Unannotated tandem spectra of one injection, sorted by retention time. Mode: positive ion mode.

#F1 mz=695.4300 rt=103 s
LARGE, over 20%: 367.1949. MEDIUM, 5 to 20%: 695.4289.

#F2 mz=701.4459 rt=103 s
LARGE, over 20%: 373.2115, 701.4384. MEDIUM, 5 to 20%: 373.2422, 643.4238.

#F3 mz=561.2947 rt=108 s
LARGE, over 20%: 501.1825, 561.3002. MEDIUM, 5 to 20%: 59.0625, 502.2368, 519.1882. SMALL, up to 5%: 104.1072, 343.1938, 367.1863, 367.2101, 425.1975, 441.1347, 474.9770, 477.1765, 499.1578, 500.9725, 501.2357, 503.2779, 519.2064.

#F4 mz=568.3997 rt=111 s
LARGE, over 20%: 184.0733, 510.3548. MEDIUM, 5 to 20%: 568.4050. SMALL, up to 5%: 492.3438.

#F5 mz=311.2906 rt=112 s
LARGE, over 20%: 161.0955, 221.1192, 233.2238, 276.1913, 292.9999, 294.2058, 311.2946. MEDIUM, 5 to 20%: 109.1034, 135.0392, 135.1187, 148.8937, 151.1496, 217.0125. SMALL, up to 5%: 136.9318.

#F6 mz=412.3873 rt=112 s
LARGE, over 20%: 59.0625, 218.0225, 412.3900. MEDIUM, 5 to 20%: 217.0168, 293.0103. SMALL, up to 5%: 133.0954, 232.9868, 250.9985.

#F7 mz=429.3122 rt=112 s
LARGE, over 20%: 195.0345, 371.0560, 429.3163. MEDIUM, 5 to 20%: 116.9696, 235.0724, 268.9551, 329.0014, 412.3165. SMALL, up to 5%: 368.1966.

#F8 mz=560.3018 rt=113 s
LARGE, over 20%: 502.2912, 560.3082. MEDIUM, 5 to 20%: 459.2480. SMALL, up to 5%: 104.1110, 475.1422.

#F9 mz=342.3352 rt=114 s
LARGE, over 20%: 283.2611, 342.3359. MEDIUM, 5 to 20%: 195.0365.

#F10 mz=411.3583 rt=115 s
LARGE, over 20%: 217.0180. MEDIUM, 5 to 20%: 59.0631, 411.3578. SMALL, up to 5%: 149.0247, 351.2314.

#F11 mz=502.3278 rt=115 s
LARGE, over 20%: 441.2345, 443.2524, 459.2477, 502.3267. MEDIUM, 5 to 20%: 104.1096, 339.2897, 405.3539. SMALL, up to 5%: 195.0011, 379.2932, 441.9764.

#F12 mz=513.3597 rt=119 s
LARGE, over 20%: 513.3640. MEDIUM, 5 to 20%: 184.0721, 185.0785, 186.0783, 495.3540, 510.3564. SMALL, up to 5%: 60.0837, 86.0955, 104.1085, 105.1120, 166.0630, 187.0775, 195.0363, 319.1969, 327.2974, 328.2970, 330.2976, 494.3394.

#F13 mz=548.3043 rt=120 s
LARGE, over 20%: 548.3099. MEDIUM, 5 to 20%: 104.1077, 184.0735, 489.2394, 530.3638. SMALL, up to 5%: 86.0978, 125.0035, 195.0358, 492.2771, 530.4008, 546.5377, 546.5822, 546.6111.

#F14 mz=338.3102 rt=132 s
LARGE, over 20%: 59.0631, 338.3075. MEDIUM, 5 to 20%: 131.0853, 278.2494, 303.2690. SMALL, up to 5%: 195.0326, 275.2456, 280.0980, 321.2685.

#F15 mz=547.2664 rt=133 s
LARGE, over 20%: 146.9818, 342.3092, 487.2781, 488.2836, 547.2701. MEDIUM, 5 to 20%: 341.3055, 427.0076, 487.0371, 489.2203. SMALL, up to 5%: 59.0646, 195.0320, 232.9856, 250.9978, 445.0219.

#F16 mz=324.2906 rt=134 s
LARGE, over 20%: 191.1796, 324.2893. MEDIUM, 5 to 20%: 101.0652, 109.1025, 191.1889, 289.2479, 307.2652.

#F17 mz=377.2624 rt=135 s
LARGE, over 20%: 256.9651, 274.9771, 295.1919, 340.7712. MEDIUM, 5 to 20%: 59.0658, 123.1171, 149.0193, 195.0349, 196.9237, 201.0462, 207.9889, 299.1815, 313.2058, 317.1805, 317.2103. SMALL, up to 5%: 290.9558.

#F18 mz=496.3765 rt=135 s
LARGE, over 20%: 184.0742, 283.1735, 496.3709. MEDIUM, 5 to 20%: 133.0853, 217.0230, 302.2461, 412.1827, 478.3212. SMALL, up to 5%: 89.0615, 104.1057, 104.1108, 125.0046, 136.9299, 177.1205, 238.9984, 394.1805, 436.2236, 436.2427.

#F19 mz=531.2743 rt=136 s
LARGE, over 20%: 119.0865, 342.3101, 348.3141, 471.3071, 472.3125, 531.2703. MEDIUM, 5 to 20%: 119.0984, 133.0639, 184.0736, 195.0457, 217.0124, 274.2728, 341.2945, 341.3076, 397.1960, 411.1735. SMALL, up to 5%: 274.2924, 347.3156.

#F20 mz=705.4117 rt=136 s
LARGE, over 20%: 585.3821, 705.4072. MEDIUM, 5 to 20%: 295.1956, 448.9899, 603.3828, 645.3220, 645.3973, 646.3083, 664.3691. SMALL, up to 5%: 313.2013, 389.1617, 425.2661, 426.2772, 448.2401, 473.2378, 511.2882, 585.1658, 669.1949.

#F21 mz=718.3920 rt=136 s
LARGE, over 20%: 184.0743, 524.3696, 718.3849. MEDIUM, 5 to 20%: 598.2767, 598.3074, 603.5314, 660.4144. SMALL, up to 5%: 541.2396, 546.3589, 657.4046, 658.2017, 658.3132, 700.4656.

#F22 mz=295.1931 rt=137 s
LARGE, over 20%: 295.1939. MEDIUM, 5 to 20%: 116.9693, 195.0377, 237.0828. SMALL, up to 5%: 56.9668, 110.9732, 134.9788, 196.0328, 197.0869.

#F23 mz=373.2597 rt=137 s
LARGE, over 20%: 264.2418, 295.1945, 313.2069, 355.2161. MEDIUM, 5 to 20%: 161.1253, 246.2301, 263.2349, 338.2833, 338.3119, 356.1065, 356.2781, 356.2938. SMALL, up to 5%: 59.0605, 81.0704, 98.9728.

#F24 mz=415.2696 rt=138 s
LARGE, over 20%: 295.1942, 313.2056. MEDIUM, 5 to 20%: 331.2156, 355.2164, 373.2273.

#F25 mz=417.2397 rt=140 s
LARGE, over 20%: 417.2360. MEDIUM, 5 to 20%: 295.2016, 297.1941, 375.2368. SMALL, up to 5%: 296.1911, 315.2114, 357.1968.

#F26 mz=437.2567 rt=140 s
LARGE, over 20%: 377.1967, 395.2076. MEDIUM, 5 to 20%: 59.0643, 256.9648, 295.1917, 313.2113. SMALL, up to 5%: 274.9771.

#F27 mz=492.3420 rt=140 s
LARGE, over 20%: 475.2982, 492.3409. MEDIUM, 5 to 20%: 251.0500, 307.1109, 363.1718, 419.2343. SMALL, up to 5%: 83.0913, 86.0976, 124.9994, 163.0111, 163.0186, 195.0428, 316.9728, 433.2427, 433.2638, 433.2730, 433.2986, 490.7417.

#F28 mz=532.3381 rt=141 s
LARGE, over 20%: 104.1091, 429.2671, 473.2593, 473.3062, 532.3402. MEDIUM, 5 to 20%: 195.0369, 327.3074, 343.3162, 472.3034.

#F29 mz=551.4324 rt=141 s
LARGE, over 20%: 184.0745, 295.1971, 313.2046, 487.2733, 551.4315. MEDIUM, 5 to 20%: 104.1113, 185.0732, 341.2899, 341.3186, 507.3801. SMALL, up to 5%: 59.0599, 86.0995, 217.0144, 507.3643.

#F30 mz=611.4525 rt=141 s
LARGE, over 20%: 295.1947, 313.2033, 551.4338. MEDIUM, 5 to 20%: 59.0690, 331.2230, 355.2150, 491.2248, 524.3677, 524.3900. SMALL, up to 5%: 104.1092, 331.2359, 491.2155.

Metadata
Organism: Mus musculus
Run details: material: Kidney; health: control; genotype: db/m control; method: positive ion mode
Dataset: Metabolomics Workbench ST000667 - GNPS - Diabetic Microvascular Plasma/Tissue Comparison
